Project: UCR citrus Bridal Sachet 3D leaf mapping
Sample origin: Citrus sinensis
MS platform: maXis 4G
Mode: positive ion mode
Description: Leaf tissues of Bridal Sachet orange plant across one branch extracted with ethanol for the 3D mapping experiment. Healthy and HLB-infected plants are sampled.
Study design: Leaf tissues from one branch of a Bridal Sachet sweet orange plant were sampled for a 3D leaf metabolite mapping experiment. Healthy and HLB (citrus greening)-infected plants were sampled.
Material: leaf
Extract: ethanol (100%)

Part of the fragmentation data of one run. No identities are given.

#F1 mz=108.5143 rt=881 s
87.000, 10 / 92.104, 4 / 96.007, 7 / 97.004, 38 / 98.009, 100 / 99.012, 8 / 106.013, 18 / 107.005, 14

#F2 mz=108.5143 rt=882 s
87.000, 100 / 93.017, 10 / 95.006, 17 / 96.007, 88 / 97.006, 26 / 98.010, 28 / 99.942, 4 / 106.013, 20

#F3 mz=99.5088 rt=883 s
87.000, 35 / 88.001, 36 / 88.998, 21 / 90.941, 9 / 96.005, 45 / 97.006, 100 / 98.003, 17

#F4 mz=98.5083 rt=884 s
82.998, 5 / 87.000, 100 / 88.020, 4 / 96.006, 93 / 97.007, 35

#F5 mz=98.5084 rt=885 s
77.995, 9 / 87.000, 100 / 90.943, 5 / 96.005, 94 / 97.005, 24

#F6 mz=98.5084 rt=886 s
87.000, 94 / 87.025, 5 / 88.001, 27 / 89.002, 6 / 90.944, 7 / 94.995, 5 / 96.005, 100 / 97.004, 22

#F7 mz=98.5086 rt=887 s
86.004, 5 / 86.999, 100 / 87.999, 5 / 90.944, 6 / 96.006, 62 / 97.005, 18

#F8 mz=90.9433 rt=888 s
79.015, 21 / 85.019, 13 / 87.000, 20 / 87.915, 11 / 87.999, 98 / 88.019, 100

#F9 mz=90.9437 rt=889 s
79.014, 71 / 86.997, 44 / 88.006, 47 / 88.018, 100

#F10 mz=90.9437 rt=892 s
78.997, 10 / 79.015, 11 / 85.015, 8 / 87.001, 100 / 87.059, 10 / 87.913, 10 / 88.001, 35 / 88.017, 47 / 88.994, 10 / 90.943, 26

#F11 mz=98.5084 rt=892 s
87.000, 100 / 90.942, 4 / 95.008, 6 / 96.006, 77 / 97.007, 5

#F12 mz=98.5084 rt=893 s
77.995, 5 / 87.000, 100 / 88.001, 5 / 90.943, 10 / 95.007, 4 / 96.005, 86 / 97.005, 7
